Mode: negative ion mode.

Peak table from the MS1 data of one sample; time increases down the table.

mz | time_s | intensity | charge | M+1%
140.900 | 36 | 1.7e1 | - | -
305.781 | 36 | 1.6e1 | - | -
461.774 | 37 | 6.1e0 | - | -
148.900 | 38 | 1.5e1 | - | -
104.929 | 39 | 8.1e0 | - | -
143.898 | 40 | 1.6e1 | - | -
260.903 | 54 | 1.3e1 | - | -
932.017 | 57 | 1.7e1 | - | -
689.923 | 57 | 1.5e1 | - | -
579.040 | 61 | 1.8e1 | - | -
311.940 | 61 | 1.4e1 | - | -
284.902 | 62 | 1.5e1 | - | -
137.009 | 62 | 1.0e1 | - | -
465.929 | 63 | 1.3e1 | - | -
148.901 | 64 | 1.0e1 | - | -
140.900 | 67 | 1.2e1 | - | -
393.826 | 70 | 7.1e0 | - | -
137.014 | 72 | 1.0e1 | - | -
145.897 | 73 | 9.9e0 | - | -
240.861 | 76 | 1.3e1 | - | -
142.898 | 76 | 1.3e1 | - | -
622.831 | 76 | 5.1e0 | - | -
305.787 | 78 | 1.4e1 | - | -
435.777 | 78 | 9.8e0 | - | -
669.984 | 78 | 5.9e0 | - | -
140.902 | 79 | 8.1e0 | - | -
247.938 | 80 | 1.8e1 | - | -
163.891 | 80 | 1.0e1 | - | -
539.958 | 82 | 1.6e1 | - | -
143.899 | 82 | 1.5e1 | - | -
302.788 | 85 | 1.6e1 | - | -
661.909 | 89 | 1.6e1 | - | -
591.929 | 89 | 1.3e1 | - | -
240.861 | 90 | 1.1e1 | - | -
500.109 | 94 | 1.7e1 | - | -
324.919 | 97 | 8.1e0 | - | -
246.859 | 98 | 1.5e1 | - | -
200.950 | 98 | 1.5e1 | - | -
434.823 | 98 | 1.5e1 | - | -
174.918 | 99 | 1.5e1 | - | -
303.788 | 99 | 1.4e1 | - | -
169.920 | 99 | 1.3e1 | - | -
116.964 | 99 | 6.1e0 | - | -
143.895 | 102 | 1.4e1 | - | -
190.888 | 102 | 1.1e1 | - | -
307.786 | 103 | 1.4e1 | - | -
137.012 | 103 | 1.2e1 | - | -
346.865 | 103 | 6.1e0 | - | -
142.896 | 104 | 1.2e1 | - | -
145.900 | 106 | 1.2e1 | - | -
362.722 | 106 | 7.0e0 | - | -
360.709 | 107 | 5.1e0 | - | -
148.904 | 108 | 1.2e1 | - | -
176.851 | 108 | 9.2e0 | - | -
184.890 | 110 | 6.1e0 | - | -
524.629 | 110 | 4.2e0 | - | -
190.884 | 113 | 9.8e0 | - | -
671.044 | 113 | 7.1e0 | - | -
188.893 | 115 | 6.1e0 | - | -
299.782 | 116 | 6.1e0 | - | -
248.849 | 118 | 7.1e0 | - | -
244.860 | 119 | 1.1e1 | - | -
190.890 | 119 | 7.1e0 | - | -
217.828 | 119 | 7.1e0 | - | -
220.829 | 120 | 6.1e0 | - | -
137.004 | 121 | 1.0e1 | - | -
300.779 | 121 | 1.0e1 | - | -
565.046 | 123 | 6.1e0 | - | -
308.788 | 124 | 1.2e1 | - | -
366.719 | 124 | 6.1e0 | - | -
240.866 | 125 | 1.1e1 | - | -
436.046 | 126 | 1.6e1 | - | -
202.896 | 126 | 1.0e1 | - | -
634.668 | 131 | 5.1e0 | - | -
247.941 | 132 | 1.8e1 | - | -
328.768 | 132 | 4.1e0 | - | -
214.832 | 133 | 8.1e0 | - | -
222.831 | 133 | 6.1e0 | - | -
178.840 | 134 | 9.6e0 | - | -
296.797 | 134 | 9.1e0 | - | -
219.828 | 136 | 7.1e0 | - | -
543.731 | 136 | 5.1e0 | - | -
237.871 | 136 | 4.6e0 | - | -
100.933 | 136 | 4.1e0 | - | -
436.041 | 138 | 1.1e1 | - | -
163.895 | 138 | 9.1e0 | - | -
188.888 | 139 | 5.1e0 | - | -
542.762 | 140 | 4.2e0 | - | -
143.899 | 141 | 1.6e1 | - | -
276.808 | 142 | 3.0e0 | - | -
137.011 | 143 | 1.3e1 | - | -
142.899 | 143 | 1.0e1 | - | -
102.941 | 143 | 1.0e1 | - | -
630.702 | 143 | 3.0e0 | - | -
163.889 | 145 | 9.1e0 | - | -
187.889 | 145 | 8.1e0 | - | -
104.933 | 145 | 4.1e0 | - | -
145.898 | 146 | 1.0e1 | - | -
218.828 | 146 | 9.1e0 | - | -
177.860 | 146 | 4.1e0 | - | -
